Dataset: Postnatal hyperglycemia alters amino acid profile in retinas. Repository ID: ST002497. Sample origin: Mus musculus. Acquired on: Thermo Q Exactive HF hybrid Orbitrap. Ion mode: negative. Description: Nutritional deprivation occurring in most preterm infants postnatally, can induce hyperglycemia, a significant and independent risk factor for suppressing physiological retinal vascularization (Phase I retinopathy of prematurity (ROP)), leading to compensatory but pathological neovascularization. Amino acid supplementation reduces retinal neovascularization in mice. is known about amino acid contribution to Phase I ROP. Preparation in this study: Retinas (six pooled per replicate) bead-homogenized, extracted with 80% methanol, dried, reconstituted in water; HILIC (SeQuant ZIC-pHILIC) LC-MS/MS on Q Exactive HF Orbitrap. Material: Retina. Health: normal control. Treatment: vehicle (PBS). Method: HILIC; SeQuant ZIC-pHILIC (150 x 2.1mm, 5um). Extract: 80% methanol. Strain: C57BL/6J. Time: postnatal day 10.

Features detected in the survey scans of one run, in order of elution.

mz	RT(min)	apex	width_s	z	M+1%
146.0236	11.82	2.1e4	113	-	-
279.0827	11.82	2.0e4	7	-	-
89.0383	11.82	1.9e4	43	-	-
329.0597	11.84	3.3e4	6	-	-
161.0555	11.84	3.3e4	14	-	-
81.0446	11.84	2.7e4	92	-	-
272.0536	11.84	2.5e4	14	-	-
281.2481	11.84	2.2e4	12	-	-
126.0296	11.84	2.2e4	88	-	-
132.0552	11.87	6.3e4	20	-	-
408.1649	11.87	4.1e4	12	-	-
343.0906	11.87	3.7e4	13	-	-
135.0300	11.87	3.7e4	24	-	-
115.0421	11.87	2.8e4	7	-	-
306.0494	11.87	2.8e4	12	-	-
343.1268	11.87	2.3e4	8	-	-
116.9273	11.87	2.2e4	15	-	-
516.1568	11.87	2.1e4	6	-	-
88.0245	11.87	2.1e4	16	-	-
109.0395	11.89	9.1e4	6	-	-
283.1043	11.89	8.4e4	16	-	-
145.0506	11.89	8.2e4	6	-	-
150.0330	11.89	7.5e4	14	-	-
92.0242	11.89	6.7e4	10	-	-
173.9998	11.89	5.4e4	7	-	-
131.0352	11.89	5.3e4	4	-	-
163.0613	11.89	4.7e4	16	-	-
91.0289	11.89	4.6e4	11	-	-
122.0347	11.89	4.4e4	4	-	-
136.0504	11.89	3.8e4	14	-	-
120.0555	11.89	3.7e4	10	-	-
448.1333	11.89	3.6e4	9	-	-
157.0506	11.89	3.4e4	6	-	-
150.0660	11.89	3.3e4	13	-	-
121.0506	11.89	3.1e4	7	-	-
130.0395	11.89	3.0e4	14	-	-
121.0395	11.89	2.9e4	16	-	-
186.0773	11.89	2.8e4	9	-	-
123.0551	11.89	2.5e4	4	-	-
110.0347	11.89	2.2e4	10	-	-
